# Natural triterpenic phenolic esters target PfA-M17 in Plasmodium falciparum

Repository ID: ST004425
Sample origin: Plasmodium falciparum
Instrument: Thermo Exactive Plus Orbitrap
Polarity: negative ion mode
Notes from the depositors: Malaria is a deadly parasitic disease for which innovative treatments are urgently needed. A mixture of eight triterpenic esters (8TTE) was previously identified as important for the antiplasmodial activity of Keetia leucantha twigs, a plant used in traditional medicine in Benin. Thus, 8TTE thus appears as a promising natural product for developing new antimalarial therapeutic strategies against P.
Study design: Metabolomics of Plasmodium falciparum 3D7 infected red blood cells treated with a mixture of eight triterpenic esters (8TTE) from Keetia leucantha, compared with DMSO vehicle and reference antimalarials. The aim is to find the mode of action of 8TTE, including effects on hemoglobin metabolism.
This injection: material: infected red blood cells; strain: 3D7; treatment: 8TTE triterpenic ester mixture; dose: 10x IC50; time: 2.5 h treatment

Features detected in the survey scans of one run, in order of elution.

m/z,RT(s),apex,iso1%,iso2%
395.289,1011,7.6e5,26,-
544.430,1012,4.6e5,31,-
459.378,1013,1.8e6,27,-
445.362,1013,3.8e5,28,-
314.268,1013,7.1e5,21,-
300.261,1013,4.8e5,-,-
515.404,1016,5.7e5,33,-
529.419,1017,2.1e6,33,6
314.196,1017,1.6e6,18,-
330.227,1017,4.0e5,21,-
387.284,1017,8.6e5,24,-
316.211,1019,1.6e6,18,-
345.238,1019,1.2e6,-,-
264.136,1019,7.8e5,16,29
401.336,1019,5.2e5,26,-
499.409,1019,2.6e6,31,5
429.367,1019,2.0e6,26,3
252.195,1019,6.5e5,16,-
285.218,1020,5.1e5,-,-
513.388,1021,2.6e6,33,4
443.347,1021,1.0e6,28,-
332.260,1023,9.4e5,-,-
531.399,1023,5.3e5,29,-
261.133,1023,2.4e6,13,1
318.190,1025,3.8e5,17,-
497.394,1027,6.6e5,29,5
285.253,1028,1.1e6,18,-
345.274,1028,5.6e5,20,-
284.186,1029,2.9e6,16,-
483.414,1029,9.7e5,31,5
413.336,1029,5.2e5,24,-
300.217,1029,4.9e5,19,-
302.159,1031,6.2e5,15,-
256.154,1031,1.3e6,15,-
344.242,1031,5.5e5,19,-
284.258,1033,1.0e6,18,-
445.697,1034,7.1e5,43,-
258.133,1034,3.7e6,13,-
258.169,1036,8.4e5,-,-
355.295,1036,7.4e5,21,-
591.347,1036,3.9e5,33,-
368.183,1037,8.1e5,18,33
332.206,1038,2.8e6,17,-
278.175,1040,2.4e6,16,-
338.196,1040,1.2e6,20,-
351.264,1040,6.5e5,-,-
545.342,1041,1.0e6,30,5
271.238,1041,7.6e5,17,-
491.310,1041,6.8e5,32,-
425.300,1041,4.1e5,24,-
337.284,1042,4.8e5,22,-
397.305,1043,3.8e6,25,2
353.279,1043,2.6e6,23,2
353.047,1043,4.1e6,20,4
425.264,1043,1.7e6,25,4
459.305,1043,9.3e5,25,-
552.435,1044,1.7e6,31,6
512.368,1044,1.1e6,29,4
441.295,1044,1.3e6,26,4
399.321,1045,3.5e6,24,3
359.253,1045,2.9e6,21,2
339.300,1045,1.3e6,23,-
427.315,1045,7.0e5,26,23
299.232,1045,4.7e5,-,-
457.290,1045,7.5e5,25,-
428.311,1046,5.9e5,27,-
375.276,1046,5.4e5,20,34
296.185,1047,1.1e6,18,-
422.300,1047,1.0e6,23,-
302.232,1047,4.5e5,19,-
274.201,1047,3.8e6,15,-
356.206,1047,5.2e5,18,-
282.170,1047,4.7e5,16,-
316.211,1048,2.8e6,19,-
429.367,1048,9.4e5,26,-
485.430,1048,7.4e5,31,-
355.222,1048,4.5e5,19,-
264.136,1048,4.0e5,15,33
499.409,1048,3.7e6,32,4
332.260,1048,2.0e6,17,4
457.399,1048,6.2e5,22,-
480.415,1048,5.7e5,33,-
331.263,1048,4.2e5,-,-
266.211,1049,7.2e5,19,-
260.149,1049,1.4e6,13,-
355.258,1049,1.1e6,19,-
624.529,1050,7.6e5,39,-
436.316,1051,3.9e6,27,3
566.451,1051,1.4e6,35,-
526.383,1051,1.1e6,37,-
262.164,1051,6.8e5,13,-
434.301,1051,5.5e5,30,-
497.394,1051,5.2e5,22,17
523.336,1051,5.1e5,28,-
515.331,1051,3.8e5,-,-
441.332,1052,2.0e6,27,-
277.022,1052,1.5e6,-,-
541.347,1052,7.2e5,28,-
522.389,1052,4.3e5,38,-
485.321,1052,4.0e5,29,-
276.028,1052,8.6e5,-,-
473.321,1053,3.3e6,26,4
385.269,1053,2.6e6,22,-
475.276,1053,1.6e6,24,-
282.242,1053,1.2e6,17,-
332.168,1053,1.2e6,13,-
424.089,1053,1.0e6,15,-
483.305,1053,7.1e5,30,-
372.901,1053,6.5e5,-,-
287.165,1053,6.5e5,-,-
262.120,1053,6.3e5,15,37
386.253,1053,6.3e5,24,-
331.171,1053,6.3e5,10,25
402.248,1053,5.6e5,22,-
466.326,1053,4.4e5,25,-
288.161,1053,2.9e6,-,-
308.146,1053,1.8e6,15,-
316.175,1053,1.0e6,17,-
400.232,1053,8.4e5,23,-
525.352,1053,7.3e5,-,-
278.115,1053,6.2e5,16,33
413.355,1053,5.1e5,-,-
304.175,1053,4.2e5,-,-
314.196,1054,1.9e6,19,-
302.159,1054,6.1e5,15,-
502.176,1054,5.1e5,23,38
459.305,1054,2.6e6,24,3
350.919,1054,2.5e6,-,-
250.180,1054,7.0e5,15,-
452.311,1054,6.6e5,38,-
454.326,1054,5.5e5,-,-
511.336,1054,4.9e5,37,-
564.435,1054,4.7e5,46,-
540.363,1054,3.9e5,33,-
527.404,1055,3.7e6,33,5
284.185,1055,3.0e6,15,-
306.191,1055,2.0e6,-,-
439.280,1055,1.9e6,26,-
543.399,1055,6.7e5,29,-
471.341,1055,6.5e5,30,-
522.352,1055,5.7e5,35,-
293.178,1055,5.3e5,-,-
457.326,1057,1.7e6,28,4
302.260,1057,4.9e5,-,-
439.316,1057,3.0e6,25,3
300.180,1057,6.5e5,18,-
258.170,1058,9.3e5,14,-
423.285,1058,5.9e5,26,-
471.305,1059,2.6e6,25,-
545.415,1059,6.2e5,33,-
310.237,1059,4.8e5,19,-
300.217,1060,1.0e6,16,-
296.258,1060,4.9e5,21,-
507.341,1061,1.7e6,30,4
280.131,1061,4.6e5,-,-
294.242,1061,4.2e5,22,-
353.279,1062,2.3e6,23,-
368.242,1062,6.7e5,18,-
262.180,1062,5.4e5,17,-
501.316,1062,4.7e5,25,-
626.435,1063,4.1e5,36,-
308.125,1064,3.0e6,14,32
332.170,1064,1.5e6,17,-
432.258,1064,7.7e5,22,-
485.285,1064,5.6e5,29,-
446.238,1064,3.9e5,26,-
264.159,1064,1.0e6,15,-
271.154,1064,7.8e5,26,-
253.154,1064,7.8e5,15,-
469.362,1064,6.0e5,25,-
324.180,1064,6.0e5,20,-
502.347,1064,4.9e5,27,-
358.258,1065,6.6e5,18,-
444.295,1066,4.8e5,31,-
400.232,1066,1.5e6,23,-
340.247,1066,8.3e5,18,-
537.352,1066,5.1e5,32,-
499.373,1066,4.2e5,32,-
356.243,1067,1.3e6,20,-
408.274,1067,9.1e5,25,-
515.295,1067,5.2e5,26,-
374.253,1067,4.8e5,20,-
411.321,1068,1.2e6,23,-
510.389,1068,6.4e5,33,-
319.214,1068,4.2e5,-,-
282.206,1068,1.6e6,19,-
254.138,1069,2.1e6,15,-
360.237,1069,1.2e6,20,-
339.300,1069,5.2e5,-,-
459.306,1070,8.8e5,24,-
283.238,1070,5.9e5,-,-
282.242,1070,1.3e6,17,-
268.154,1070,1.1e6,17,-
573.409,1072,1.7e6,33,6
533.414,1073,2.1e6,30,5
284.186,1073,1.6e6,16,-
584.498,1073,1.0e6,37,-
547.430,1073,1.0e6,30,-
581.450,1073,6.5e5,32,-
320.206,1073,6.3e5,-,-
406.277,1073,6.3e5,21,-
395.289,1073,5.1e5,-,-
459.378,1073,5.0e5,28,-
529.419,1073,1.7e6,32,-
301.211,1073,1.0e6,16,-
601.513,1073,1.0e6,40,-
362.270,1073,6.4e5,19,-
545.414,1073,6.0e5,28,-
530.404,1073,6.0e5,34,-
353.279,1074,1.6e6,21,-
289.164,1074,1.3e6,18,22
557.414,1075,2.4e6,33,6
344.206,1075,9.7e5,21,-
526.456,1075,7.3e5,33,-
599.461,1075,4.9e5,-,-
514.409,1075,1.7e6,33,-
585.518,1075,1.4e6,45,-
270.133,1075,1.4e6,15,-
510.425,1075,4.5e5,-,-
545.451,1075,4.2e5,42,-
509.429,1075,3.9e5,-,-
568.503,1076,1.1e6,36,-
555.435,1076,7.6e5,36,-
511.409,1077,2.2e6,32,-
390.282,1077,1.5e6,20,-
528.435,1077,9.5e5,34,-
389.286,1077,8.5e5,-,-
285.251,1077,7.1e5,-,-
320.234,1077,6.5e5,-,-
326.232,1077,6.5e5,20,-
460.362,1077,6.3e5,32,-
458.346,1077,6.3e5,29,-
543.399,1077,5.4e5,-,-
558.445,1077,4.7e5,37,-
585.482,1077,4.2e5,-,-
443.383,1077,3.1e6,27,-
527.404,1077,2.9e6,30,4
543.435,1077,2.6e6,32,-
289.211,1077,2.0e6,14,-
260.149,1077,1.9e6,14,-
531.435,1077,1.8e6,33,-
514.456,1077,1.6e6,30,-
653.555,1077,1.4e6,39,-
366.260,1077,1.3e6,23,-
270.206,1077,1.1e6,20,-
344.279,1077,1.1e6,-,-
591.505,1077,7.8e5,33,-
499.446,1077,7.1e5,30,-
524.404,1077,6.9e5,31,-
344.242,1077,6.8e5,20,-
499.409,1077,6.6e5,34,-
583.466,1077,6.0e5,37,-
482.203,1077,5.6e5,-,-
516.424,1077,5.0e5,-,-
302.159,1077,4.9e5,-,-
380.245,1077,4.8e5,-,-
582.482,1077,4.8e5,35,-
587.461,1077,4.7e5,36,-
252.195,1077,4.7e5,-,-
598.477,1077,3.9e5,37,-
457.362,1077,3.8e5,-,-
542.451,1078,2.9e6,34,6
508.409,1078,1.8e6,36,-
285.257,1078,1.1e6,-,-
304.175,1078,7.0e5,-,-
317.206,1078,3.9e6,16,-
285.252,1078,5.1e5,-,-
497.430,1079,3.9e6,31,5
553.456,1079,3.6e6,32,8
466.326,1079,1.2e6,25,-
318.190,1079,1.1e6,-,-
278.152,1079,5.1e5,-,-
456.294,1079,4.4e5,-,-
284.292,1079,4.4e5,-,-
257.186,1079,1.9e6,-,-
485.357,1079,1.3e6,31,-
511.372,1079,7.9e5,-,-
515.294,1079,6.9e5,25,-
447.295,1079,5.5e5,-,-
501.316,1079,5.5e5,22,-
288.171,1079,5.3e5,-,-
458.310,1079,4.2e5,-,-
610.549,1079,4.0e5,37,-
471.341,1080,3.0e6,28,5
328.211,1080,2.9e6,19,-
511.336,1080,1.8e6,30,-
541.383,1080,8.2e5,26,-
442.279,1080,4.3e5,-,-
264.136,1080,9.4e5,15,34
523.372,1080,3.9e5,-,-
385.305,1081,3.2e6,23,-
485.284,1081,2.5e6,28,-
255.122,1081,2.1e6,15,-
522.352,1081,1.0e6,29,-
356.242,1081,7.5e5,20,-
489.316,1081,6.0e5,34,-
541.347,1082,3.1e6,29,-
565.455,1082,2.4e6,34,6
597.409,1082,7.9e5,32,-
527.367,1082,6.9e5,32,-
368.242,1082,6.0e5,20,-
487.300,1082,5.2e5,-,-
275.185,1082,4.6e5,-,-
331.222,1082,4.3e5,-,-
387.284,1082,4.1e5,-,-
452.311,1083,5.0e5,27,-
301.175,1084,4.7e5,-,-
555.325,1084,3.8e5,-,-
492.415,1084,4.6e5,33,-
298.273,1084,4.0e5,-,-
538.456,1085,4.0e5,-,-
253.191,1086,2.4e6,16,-
525.424,1086,1.3e6,32,-
512.441,1086,6.3e5,44,-
284.293,1086,3.9e5,-,-
300.180,1086,3.4e6,15,-
261.169,1086,9.1e5,-,-
343.222,1086,6.2e5,-,-
507.341,1087,2.1e6,31,-
287.196,1087,1.8e6,15,-
552.435,1087,3.8e5,-,-
469.289,1087,3.2e6,24,5
332.168,1087,1.6e6,14,-
457.326,1087,1.3e6,25,-
459.305,1087,1.1e6,-,-
465.294,1087,7.9e5,35,-
480.342,1087,7.4e5,34,-
473.321,1088,3.7e6,26,-
510.389,1088,3.2e6,29,6
525.352,1088,2.8e6,30,-
450.296,1088,2.0e6,29,-
540.363,1088,1.9e6,29,-
424.089,1088,1.2e6,16,-
539.331,1088,1.1e6,34,-
385.269,1088,1.1e6,25,-
328.175,1088,1.0e6,-,-
454.325,1088,9.3e5,34,-
400.232,1088,9.0e5,-,-
262.120,1088,8.7e5,17,30
483.305,1088,8.3e5,26,-
386.253,1088,7.6e5,26,-
513.352,1088,7.2e5,-,-
497.321,1088,7.0e5,21,-
553.347,1088,5.7e5,29,-
556.357,1088,5.7e5,-,-
340.247,1088,5.0e5,-,-
402.248,1088,4.8e5,-,-
439.280,1088,4.4e5,-,-
512.321,1088,4.2e5,-,-
443.311,1088,2.1e6,26,-
499.300,1088,2.0e6,26,-
256.227,1088,7.1e5,17,-
493.326,1088,5.9e5,-,-
542.378,1088,4.5e5,29,-
510.352,1088,4.2e5,-,-
554.378,1088,3.9e5,-,-
475.276,1089,3.5e6,28,4
523.336,1089,2.2e6,31,-
484.337,1089,2.1e6,29,-
308.146,1089,1.4e6,16,-
578.415,1089,1.1e6,34,-
331.171,1089,7.9e5,-,-
585.409,1089,7.2e5,-,-
413.358,1089,6.8e5,-,-
288.161,1089,5.5e5,-,-
436.217,1089,5.5e5,-,-
472.289,1089,4.8e5,41,-
582.446,1089,4.7e5,45,-
317.206,1089,2.6e6,18,-
351.264,1089,1.5e6,22,-
524.368,1089,7.3e5,-,-
537.352,1089,6.5e5,28,-
362.217,1089,6.1e5,22,-
482.357,1089,5.4e5,33,-
315.191,1089,4.1e5,-,-
481.289,1089,3.8e5,-,-
441.295,1090,7.3e5,-,-
509.321,1090,5.8e5,28,-
526.347,1090,4.8e5,24,-
470.321,1091,1.8e6,24,-
451.316,1091,1.3e6,28,105
543.362,1091,8.9e5,31,-
512.368,1091,6.4e5,-,-
284.186,1091,2.8e6,17,-
310.164,1091,1.3e6,18,-
282.243,1091,1.1e6,20,-
538.384,1091,7.3e5,-,-
576.399,1091,5.1e5,33,-
636.493,1091,3.9e5,43,-
495.342,1092,2.3e6,32,-
434.300,1092,2.3e6,27,-
303.191,1092,9.4e5,17,-
483.342,1092,5.5e5,-,-
255.170,1093,1.6e6,16,-
356.279,1093,1.1e6,22,-
370.258,1093,1.0e6,21,-
527.440,1093,6.6e5,25,-
384.274,1093,6.4e5,-,-
302.232,1093,4.8e5,-,-
499.446,1094,8.8e5,35,-
